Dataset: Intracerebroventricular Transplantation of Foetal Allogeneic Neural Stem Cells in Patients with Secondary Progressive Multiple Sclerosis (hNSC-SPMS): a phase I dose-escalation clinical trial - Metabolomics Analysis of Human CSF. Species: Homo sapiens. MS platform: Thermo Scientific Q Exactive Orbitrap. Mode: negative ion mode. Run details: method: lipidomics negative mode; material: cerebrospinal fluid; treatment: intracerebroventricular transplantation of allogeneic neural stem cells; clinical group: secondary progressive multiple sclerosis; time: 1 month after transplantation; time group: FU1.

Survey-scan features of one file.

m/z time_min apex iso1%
503.203 4.56 9.1e3 -
126.055 4.56 9.0e3 -
181.952 4.57 1.4e4 -
206.093 4.57 9.9e3 -
159.102 4.57 8.0e3 -
463.235 4.58 2.1e4 -
422.191 4.58 1.7e4 -
534.355 4.58 1.1e4 -
647.129 4.58 9.7e3 -
175.962 4.58 7.7e3 -
259.068 4.58 7.5e3 -
357.142 4.58 1.3e4 -
497.168 4.58 8.2e3 -
191.082 4.58 7.0e3 -
227.108 4.59 4.9e4 18
290.969 4.59 1.7e4 -
454.172 4.59 1.4e4 -
238.948 4.59 1.2e4 -
207.139 4.59 1.1e4 -
659.324 4.59 1.0e4 -
142.019 4.59 9.6e3 -
150.055 4.59 9.4e3 -
298.157 4.59 9.4e3 -
152.936 4.59 8.8e3 -
200.129 4.59 7.8e3 -
421.187 4.60 6.3e4 -
171.014 4.60 1.3e4 -
289.032 4.60 1.2e4 -
340.204 4.60 1.1e4 -
171.077 4.60 9.4e3 -
300.044 4.60 9.3e3 -
247.893 4.61 1.3e4 -
307.195 4.61 1.0e4 -
762.395 4.61 1.0e4 -
279.164 4.61 9.8e3 -
200.173 4.61 9.3e3 -
472.302 4.61 7.7e3 -
297.153 4.62 3.7e4 -
394.961 4.62 9.0e3 -
418.974 4.62 7.6e3 -
176.960 4.62 1.1e4 -
548.425 4.62 9.8e3 -
245.984 4.62 9.8e3 -
520.393 4.62 8.8e3 -
139.006 4.63 4.3e4 -
376.185 4.63 2.1e4 -
683.324 4.63 9.2e3 -
173.885 4.63 8.6e3 -
277.185 4.64 9.1e4 -
412.162 4.64 2.9e4 -
343.192 4.64 2.3e4 -
859.707 4.64 8.1e3 -
169.086 4.64 8.0e3 -
306.027 4.64 7.7e3 -
719.345 4.65 1.8e4 -
762.564 4.65 1.1e4 -
285.271 4.65 1.1e4 -
162.842 4.65 7.5e3 -
646.131 4.65 7.2e3 -
213.926 4.65 7.0e3 -
746.987 4.67 9.4e3 -
144.865 4.67 8.8e3 -
177.981 4.68 9.5e3 -
222.684 4.68 8.7e3 -
187.108 4.68 8.6e3 -
222.952 4.69 3.5e4 -
359.151 4.69 1.3e4 -
316.965 4.69 1.0e4 -
163.839 4.69 2.0e4 -
178.942 4.69 1.5e4 -
221.067 4.69 9.7e3 -
219.977 4.70 1.2e5 -
204.000 4.70 9.5e4 12
192.958 4.70 9.1e4 -
176.980 4.70 8.6e4 -
361.990 4.70 4.1e4 -
334.970 4.70 3.8e4 -
178.978 4.70 3.4e4 -
194.955 4.70 2.9e4 -
346.012 4.70 2.2e4 -
205.961 4.70 2.0e4 -
189.984 4.70 1.8e4 -
377.968 4.70 1.7e4 -
192.994 4.70 1.7e4 -
347.974 4.70 1.6e4 -
350.948 4.70 1.5e4 -
336.968 4.70 1.4e4 -
192.856 4.70 1.4e4 -
320.955 4.70 1.3e4 -
240.969 4.70 1.2e4 -
330.984 4.70 1.1e4 -
188.971 4.70 1.1e4 -
162.965 4.70 1.0e4 -
199.046 4.70 9.0e3 -
345.000 4.71 8.4e4 19
224.032 4.71 6.1e4 -
329.022 4.71 4.7e4 31
157.035 4.71 4.4e4 -
393.963 4.71 3.3e4 -
394.982 4.71 3.2e4 -
